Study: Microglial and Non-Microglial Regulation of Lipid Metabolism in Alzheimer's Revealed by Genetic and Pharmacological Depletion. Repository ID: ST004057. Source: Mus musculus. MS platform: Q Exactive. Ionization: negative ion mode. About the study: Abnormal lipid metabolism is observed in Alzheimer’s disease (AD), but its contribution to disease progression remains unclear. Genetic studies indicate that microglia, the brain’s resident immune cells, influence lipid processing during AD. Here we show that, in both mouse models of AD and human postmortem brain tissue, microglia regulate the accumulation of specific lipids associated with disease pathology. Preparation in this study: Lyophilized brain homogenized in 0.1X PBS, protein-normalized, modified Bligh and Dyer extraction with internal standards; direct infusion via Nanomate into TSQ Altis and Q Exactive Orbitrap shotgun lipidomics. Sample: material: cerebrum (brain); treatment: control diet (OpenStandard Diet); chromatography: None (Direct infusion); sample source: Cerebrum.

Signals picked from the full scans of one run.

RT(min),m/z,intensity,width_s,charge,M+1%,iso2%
1.61,909.927,1.2e5,22,-,-,-
1.61,956.920,8.6e4,30,-,-,-
1.61,756.934,8.3e4,28,-,-,-
1.61,892.423,6.0e4,29,-,-,-
1.61,807.931,5.1e4,15,-,-,-
1.61,958.628,4.5e4,36,-,-,-
1.61,853.843,3.4e4,14,-,-,-
1.62,592.947,5.5e5,31,-,-,-
1.62,776.434,1.6e5,29,-,-,-
1.62,992.416,9.1e4,26,-,-,-
1.62,658.937,8.1e4,5,-,-,-
1.62,907.924,7.8e4,20,-,-,-
1.62,761.898,5.9e4,19,-,-,-
1.62,551.954,5.3e4,26,-,-,-
1.62,578.912,5.2e4,15,-,-,-
1.62,735.476,4.2e4,10,-,-,-
1.62,840.932,4.0e4,30,-,-,-
1.62,905.619,3.8e4,18,-,-,-
1.62,733.933,3.7e4,9,-,-,-
1.62,770.950,3.6e4,19,-,-,-
1.63,675.939,3.6e5,30,-,-,-
1.63,926.424,1.1e5,29,-,-,-
1.63,942.419,6.9e4,25,-,-,-
1.63,867.929,6.0e4,9,-,-,-
1.63,711.901,5.6e4,16,-,-,-
1.63,911.888,4.9e4,13,-,-,-
1.63,928.889,3.7e4,6,-,-,-
1.63,727.443,3.3e4,4,-,-,-
1.63,565.518,3.0e4,3,-,-,-
1.64,856.927,9.1e4,41,1,80,-
1.64,957.921,6.9e4,30,-,-,-
1.65,859.426,1.0e5,20,2,148,-
1.65,760.439,9.7e4,13,-,-,-
1.65,750.933,8.5e4,9,-,-,-
1.65,959.922,7.1e4,30,-,-,-
1.65,751.000,4.1e4,5,-,-,-
1.65,736.438,3.9e4,30,-,-,-
1.65,940.923,3.8e4,15,-,-,-
1.66,642.943,6.4e5,28,1,8,-
1.66,559.951,6.3e5,29,1,17,-
1.66,692.940,5.7e5,29,-,-,-
1.66,742.937,5.3e5,29,-,-,-
1.66,659.944,5.0e5,23,-,-,-
1.66,792.934,4.3e5,29,-,-,-
1.66,725.936,4.2e5,29,-,-,-
1.66,825.929,3.8e5,29,-,-,-
1.66,875.926,3.4e5,29,2,53,-
1.66,925.922,3.3e5,26,-,-,-
1.66,625.942,3.2e5,26,-,-,-
1.66,808.928,2.7e5,29,1,78,-
1.66,975.919,2.7e5,23,-,-,-
1.66,676.946,2.3e5,29,-,-,-
1.66,942.923,2.0e5,26,-,-,-
1.66,575.945,1.9e5,25,-,-,-
1.66,991.914,1.8e5,29,-,-,-
1.66,693.444,1.8e5,23,-,-,-
1.66,624.952,1.7e5,23,-,-,-
1.66,590.949,1.7e5,35,-,-,-
1.66,826.431,1.5e5,24,-,-,-
1.66,558.953,1.4e5,29,-,-,-
1.66,793.435,1.4e5,25,-,-,-
1.66,790.936,1.4e5,29,-,-,-
1.66,891.922,1.3e5,29,-,-,-
1.66,841.926,1.2e5,14,-,-,-
1.66,843.431,1.2e5,25,-,-,-
1.66,567.948,1.2e5,22,-,-,-
1.66,710.444,1.1e5,19,-,-,-
1.66,574.955,1.1e5,24,-,-,-
1.66,890.929,9.8e4,35,-,-,-
1.66,634.946,9.6e4,9,-,-,-
1.66,990.921,9.3e4,24,-,-,-
1.66,724.943,9.2e4,22,-,-,-
1.66,874.927,8.3e4,27,2,53,-
1.66,700.937,8.0e4,24,-,-,-
1.66,650.940,8.0e4,14,-,-,-
1.66,610.955,7.9e4,30,-,-,-
1.66,817.932,7.8e4,11,-,-,-
1.66,640.946,6.8e4,27,-,-,-
1.66,933.920,6.5e4,23,-,-,-
1.66,742.441,6.4e4,5,-,-,-
1.66,833.927,6.0e4,14,-,-,-
1.66,950.920,6.0e4,36,-,-,-
1.66,640.550,5.9e4,13,-,-,-
1.66,600.944,5.9e4,24,-,-,-
1.66,812.533,5.1e4,7,-,-,-
1.66,734.939,5.0e4,27,-,-,-
1.66,618.447,4.5e4,7,-,-,-
1.66,692.444,4.4e4,15,-,-,-
1.66,880.942,4.2e4,17,-,-,-
1.66,601.514,4.0e4,7,-,-,-
1.66,776.557,4.0e4,29,-,-,-
1.66,784.935,3.9e4,10,-,-,-
1.66,633.324,3.8e4,26,-,-,-
1.66,767.649,3.8e4,5,-,-,-
1.66,568.450,3.6e4,7,-,-,-
1.66,842.545,3.4e4,4,-,-,-
1.66,643.445,2.2e5,30,-,-,-
1.66,726.437,1.4e5,26,-,-,-
1.66,676.440,1.4e5,29,-,-,-
1.66,974.915,1.1e5,22,-,-,-
1.66,774.935,1.1e5,22,-,-,-
1.66,809.429,1.0e5,26,-,-,-
1.66,674.942,7.6e4,26,-,-,-
1.66,961.885,6.3e4,29,-,-,-
1.66,593.951,5.9e4,25,-,-,-
1.66,585.451,4.4e4,19,-,-,-
1.66,748.985,4.3e4,7,-,-,-
1.66,807.533,4.2e4,6,-,-,-
1.66,586.862,4.0e4,16,-,-,-
1.66,689.386,3.9e4,17,-,-,-
1.66,568.967,3.7e4,4,-,-,-
1.69,690.943,1.5e5,37,-,-,-
1.69,850.927,6.4e4,26,-,-,-
1.69,606.961,4.3e4,13,-,-,-
1.69,724.483,4.2e4,25,-,-,-
1.69,722.949,3.0e4,3,-,-,-
1.70,708.935,1.4e5,5,-,-,-
1.70,909.423,1.2e5,23,-,-,-
1.70,658.948,1.2e5,16,-,-,-
1.70,667.942,1.1e5,23,-,-,-
1.70,860.432,9.4e4,2,-,-,-
1.70,678.906,6.8e4,24,-,-,-
1.70,559.455,6.2e4,19,-,-,-
1.70,983.916,5.2e4,21,-,-,-
1.70,860.589,3.5e4,9,-,-,-
1.70,854.494,3.4e4,3,-,-,-
1.70,996.971,3.1e4,5,-,-,-
1.71,591.949,1.3e5,21,-,-,-
1.71,785.550,3.2e4,9,-,-,-
1.72,908.921,2.7e5,29,-,-,-
1.72,976.421,1.0e5,16,-,-,-
1.72,917.925,4.6e4,14,-,-,-
1.72,757.935,3.9e4,31,-,-,-
1.72,978.885,3.4e4,12,-,-,-
1.73,758.930,1.9e5,25,-,-,-
1.73,691.943,1.3e5,23,-,-,-
1.73,924.923,9.8e4,16,-,-,-
1.73,800.930,7.7e4,26,-,-,-
1.73,778.899,6.2e4,19,-,-,-
1.73,775.437,4.1e4,5,-,-,-
1.73,836.576,3.9e4,5,-,-,-
1.73,581.512,3.8e4,7,-,-,-
1.73,557.387,3.7e4,9,-,-,-
1.73,696.485,3.4e4,23,-,-,-
1.73,630.375,3.4e4,14,-,-,-
1.73,774.526,3.0e4,5,-,-,-
1.73,776.939,1.4e5,30,-,-,-
1.73,878.892,5.1e4,32,-,-,-
1.73,783.930,4.4e4,9,-,-,-
1.73,962.970,3.6e4,17,-,-,-
1.73,642.446,3.6e4,6,-,-,-
1.73,856.508,3.3e4,3,-,-,-
1.74,759.937,2.5e5,29,-,-,-
1.74,610.449,1.6e5,31,-,-,-
1.74,708.944,5.8e4,3,-,-,-
1.74,925.425,5.1e4,12,-,-,-
1.74,628.496,4.9e4,65,-,-,-
1.74,844.890,4.9e4,9,-,-,-
1.74,727.444,4.4e4,7,-,-,-
1.74,792.437,4.2e4,7,-,-,-
1.74,886.604,4.0e4,8,-,-,-
1.74,643.552,3.7e4,15,-,-,-
1.74,825.433,3.4e4,8,-,-,-
1.74,834.484,3.4e4,3,-,-,-
1.74,744.951,3.2e4,4,-,-,-
1.74,760.484,3.2e4,8,-,-,-
1.75,992.920,2.0e5,35,-,-,-
1.75,556.383,1.3e5,9,-,-,-
1.75,661.544,3.6e4,6,-,-,-
1.75,565.518,3.6e4,4,-,-,-
1.75,906.924,3.5e4,16,-,-,-
1.76,824.934,9.2e4,26,-,-,-
1.76,791.937,9.2e4,13,-,-,-
1.76,883.924,5.7e4,33,-,-,-
1.76,798.535,4.5e4,13,-,-,-
1.76,613.278,4.0e4,16,-,-,-
1.76,575.442,3.7e4,9,-,-,-
1.76,602.252,3.4e4,15,-,-,-
1.76,781.517,3.2e4,5,-,-,-
1.76,654.962,3.1e4,7,-,-,-
1.77,994.881,4.7e4,18,-,-,-
1.77,894.887,3.4e4,7,-,-,-
1.78,943.800,3.5e4,6,-,-,-
1.79,658.938,6.5e4,6,-,-,-
1.79,670.957,4.4e4,40,-,-,-
1.79,604.965,3.7e4,21,-,-,-
1.79,966.915,3.3e4,7,-,-,-
1.80,844.944,4.7e4,11,-,-,-
1.80,894.941,3.9e4,8,-,-,-
1.80,580.336,3.6e4,29,-,-,-
1.81,749.492,4.5e4,10,-,-,-
1.81,794.567,4.0e4,17,-,-,-
1.81,922.918,4.0e4,12,-,-,-
1.81,592.965,3.6e4,5,-,-,-
1.81,693.943,3.5e4,3,-,-,-
1.82,944.884,3.8e4,8,-,-,-
1.82,618.447,3.4e4,3,-,-,-
1.83,879.604,3.5e4,14,-,-,-
1.85,900.924,3.9e4,7,-,-,-
1.86,708.945,4.5e4,4,-,-,-
1.86,710.501,3.3e4,7,-,-,-
1.87,592.565,1.8e5,51,-,-,-
1.87,696.550,1.0e5,141,-,-,-
1.87,716.520,4.4e4,32,-,-,-
1.87,758.531,4.3e4,15,-,-,-
1.87,689.386,4.3e4,21,-,-,-
1.87,598.430,4.0e4,42,-,-,-
1.87,880.633,3.6e4,13,-,-,-
1.87,567.444,3.5e4,5,-,-,-
1.87,836.576,3.4e4,9,-,-,-
1.87,806.544,3.4e4,3,-,-,-
1.87,575.466,7.8e4,41,1,40,-
1.87,711.902,5.9e4,9,-,-,-
1.87,761.491,5.2e4,27,-,-,-
1.87,565.518,4.9e4,37,-,-,-
1.87,862.605,4.3e4,19,-,-,-
1.87,583.331,4.0e4,24,-,-,-
1.87,633.476,4.0e4,38,-,-,-
1.87,578.912,3.8e4,15,-,-,-
1.87,742.441,3.3e4,6,-,-,-
1.87,620.417,3.2e4,5,-,-,-
1.87,608.459,3.1e4,3,-,-,-
1.88,668.581,3.7e4,17,-,-,-
1.88,774.526,3.5e4,7,-,-,-
1.88,680.361,3.4e4,6,-,-,-
1.88,727.443,3.3e4,4,-,-,-
1.88,599.424,3.0e4,4,-,-,-
1.89,925.423,4.8e4,7,-,-,-
1.90,736.483,4.9e4,5,-,-,-
1.90,751.000,4.6e4,19,-,-,-
1.90,601.258,3.5e4,4,-,-,-
1.90,559.471,3.1e4,7,-,-,-
1.91,597.427,1.0e5,40,-,-,-
1.91,746.486,4.6e4,24,-,-,-
1.91,601.320,4.3e4,13,-,-,-
1.91,677.446,3.6e4,3,-,-,-
1.91,787.852,3.5e4,15,-,-,-
1.91,929.621,3.1e4,6,-,-,-
1.91,668.961,3.1e4,25,-,-,-
1.92,581.431,4.8e4,54,-,-,-
1.92,846.526,3.3e4,6,-,-,-
1.92,866.592,3.2e4,4,-,-,-
1.92,842.431,3.2e4,8,-,-,-
1.92,600.944,3.1e4,7,-,-,-
1.92,911.888,3.1e4,5,-,-,-
1.92,803.561,3.1e4,3,-,-,-
1.92,963.591,3.0e4,5,-,-,-
1.93,812.540,5.7e4,32,-,-,-
1.93,634.335,4.1e4,12,-,-,-
1.93,658.938,3.9e4,4,-,-,-
1.93,742.384,3.8e4,11,-,-,-
1.93,650.401,3.8e4,5,-,-,-
1.93,833.927,3.6e4,7,-,-,-
1.93,971.940,3.4e4,15,-,-,-
1.93,834.484,3.3e4,8,-,-,-
1.96,900.924,4.4e4,14,-,-,-
1.96,559.471,3.4e4,13,-,-,-
1.97,924.923,9.4e4,2,-,-,-
1.97,567.533,4.1e4,31,-,-,-
1.97,807.931,3.7e4,13,-,-,-
1.97,817.533,3.7e4,8,-,-,-
1.97,860.589,3.0e4,4,-,-,-
1.98,708.945,4.4e4,5,-,-,-
1.98,748.985,4.4e4,12,-,-,-
1.98,659.449,4.0e4,8,-,-,-
1.98,684.942,3.8e4,9,-,-,-
1.98,846.648,3.3e4,3,-,-,-
1.99,557.386,3.3e4,33,-,-,-
2.00,608.459,3.6e4,18,-,-,-
2.00,730.545,3.2e4,13,-,-,-
2.00,623.465,3.1e4,5,-,-,-
2.01,772.985,3.0e4,9,-,-,-
2.02,633.324,4.3e4,7,-,-,-
2.02,879.603,3.5e4,10,-,-,-
2.02,609.451,3.2e4,5,-,-,-
2.03,983.916,3.3e4,4,-,-,-
2.06,627.493,1.1e5,40,-,-,-
2.06,880.633,4.0e4,29,-,-,-
2.06,650.401,4.0e4,5,-,-,-
2.06,724.985,3.3e4,9,-,-,-
2.06,653.305,3.1e4,4,-,-,-
2.06,779.576,3.0e4,3,-,-,-
2.07,748.523,1.3e5,66,-,-,-
2.07,620.596,8.7e4,50,-,-,-
2.07,640.550,6.8e4,28,-,-,-
2.07,618.580,4.7e4,38,-,-,-
2.07,613.278,4.3e4,4,-,-,-
2.07,744.552,4.2e4,35,-,-,-
2.07,567.444,4.1e4,26,-,-,-
2.07,963.590,3.9e4,22,-,-,-
2.07,836.941,3.9e4,6,-,-,-
2.07,856.508,3.4e4,9,-,-,-
2.07,834.619,3.3e4,7,-,-,-
2.07,668.581,3.1e4,3,-,-,-
2.07,834.484,3.0e4,4,-,-,-
2.07,841.541,4.2e4,42,-,-,-
2.07,744.951,3.7e4,16,-,-,-
2.07,620.960,3.1e4,7,-,-,-
2.08,576.446,3.5e4,6,-,-,-
2.08,859.471,3.3e4,8,-,-,-
2.08,599.423,3.1e4,5,-,-,-
2.09,774.526,3.5e4,7,-,-,-
2.09,593.951,3.5e4,5,-,-,-
2.09,576.243,3.3e4,5,-,-,-
2.09,585.471,3.0e4,19,-,-,-
2.10,812.541,6.0e4,9,-,-,-
2.10,601.258,3.9e4,8,-,-,-
2.10,607.470,3.2e4,15,-,-,-
2.10,773.993,3.1e4,14,-,-,-
2.12,772.484,3.5e4,5,-,-,-
2.14,710.501,4.0e4,5,-,-,-
2.14,696.485,3.0e4,8,-,-,-
2.15,916.850,3.2e4,7,-,-,-
2.16,708.944,3.1e4,7,-,-,-
2.18,607.455,8.5e4,39,-,-,-
2.18,812.539,5.6e4,6,-,-,-
2.18,604.324,3.8e4,27,-,-,-
2.18,782.495,3.8e4,9,-,-,-
2.18,767.649,3.4e4,9,-,-,-
2.18,797.530,3.2e4,32,-,-,-
2.19,750.934,3.8e4,6,-,-,-
2.19,802.513,3.4e4,21,-,-,-
2.19,769.390,3.2e4,8,-,-,-
2.21,777.575,4.4e4,42,-,-,-
2.21,828.513,4.2e4,25,-,-,-
2.21,818.529,3.4e4,8,-,-,-
2.21,846.525,3.2e4,13,-,-,-
2.21,602.251,3.0e4,11,-,-,-
2.22,723.514,3.1e4,7,-,-,-
2.23,621.599,4.6e4,82,-,-,-
2.23,725.489,3.7e4,12,-,-,-
2.23,788.521,3.3e4,30,-,-,-
2.23,591.475,3.3e4,16,-,-,-
2.23,834.619,3.2e4,16,-,-,-
2.23,594.411,3.1e4,13,-,-,-
2.24,874.926,3.5e4,7,-,-,-
2.26,812.536,5.1e4,13,-,-,-
2.26,770.950,4.6e4,36,-,-,-
2.26,668.581,4.5e4,10,-,-,-
2.26,760.484,4.3e4,10,2,63,-
2.26,666.540,4.0e4,17,-,-,-
2.26,735.977,3.8e4,27,-,-,-
2.26,958.789,3.3e4,25,-,-,-
2.26,586.862,3.2e4,17,-,-,-
2.26,747.477,3.2e4,3,-,-,-
2.27,854.494,3.9e4,37,-,-,-
2.27,806.544,3.5e4,15,-,-,-
2.27,623.465,3.5e4,57,-,-,-
2.28,791.936,4.7e4,13,-,-,-
2.28,617.945,4.0e4,13,-,-,-
2.28,831.535,3.4e4,14,-,-,-
2.28,985.816,3.3e4,10,-,-,-
2.28,808.568,3.2e4,22,-,-,-
2.28,576.242,3.1e4,16,-,-,-
2.29,574.955,3.3e4,13,-,-,-
2.29,800.931,3.0e4,3,-,-,-
2.30,658.947,4.6e4,17,-,-,-
2.30,730.545,3.4e4,12,-,-,-
2.30,927.934,3.2e4,9,-,-,-
2.30,779.560,3.0e4,5,-,-,-
2.31,859.426,4.0e4,9,-,-,-
2.31,645.953,3.6e4,7,-,-,-
2.31,642.457,3.4e4,16,-,-,-
2.31,797.530,3.2e4,5,-,-,-
2.31,853.843,3.0e4,30,-,-,-
2.32,657.503,4.5e4,43,-,-,-
2.32,773.491,3.7e4,20,-,-,-
2.32,607.470,3.4e4,13,-,-,-
2.32,824.935,3.4e4,5,-,-,-
2.32,575.268,3.3e4,22,-,-,-
2.33,772.483,4.0e4,8,-,-,-
2.33,765.308,3.9e4,14,-,-,-
2.33,996.972,3.9e4,38,-,-,-
2.33,601.320,3.6e4,30,-,-,-
2.33,797.546,3.3e4,16,-,-,-
2.33,821.854,3.1e4,5,-,-,-
2.34,818.485,3.4e4,11,-,-,-
2.34,974.827,3.3e4,12,-,-,-
2.34,598.495,3.2e4,24,-,-,-
2.34,940.826,3.2e4,18,-,-,-
2.34,657.532,3.0e4,13,-,-,-
2.35,670.957,3.0e4,16,-,-,-
2.38,928.618,8.6e4,54,-,-,-
2.38,735.476,5.4e4,32,-,-,-
2.38,798.535,4.3e4,30,-,-,-
2.38,736.438,4.1e4,17,-,-,-
2.39,680.361,4.1e4,24,-,-,-
2.40,790.550,8.7e4,134,-,-,-
2.40,770.526,4.2e4,46,-,-,-
2.40,644.957,3.6e4,71,-,-,-
2.40,864.567,3.5e4,91,-,-,-
2.41,812.539,6.1e4,15,-,-,-
2.41,601.514,3.6e4,12,-,-,-
2.41,789.610,3.1e4,17,-,-,-
2.41,710.501,3.5e4,17,-,-,-
2.46,633.324,4.2e4,20,-,-,-
2.47,924.924,3.7e4,12,-,-,-
2.47,601.258,3.3e4,6,-,-,-
2.47,585.471,3.2e4,17,-,-,-
2.47,832.604,3.1e4,14,-,-,-
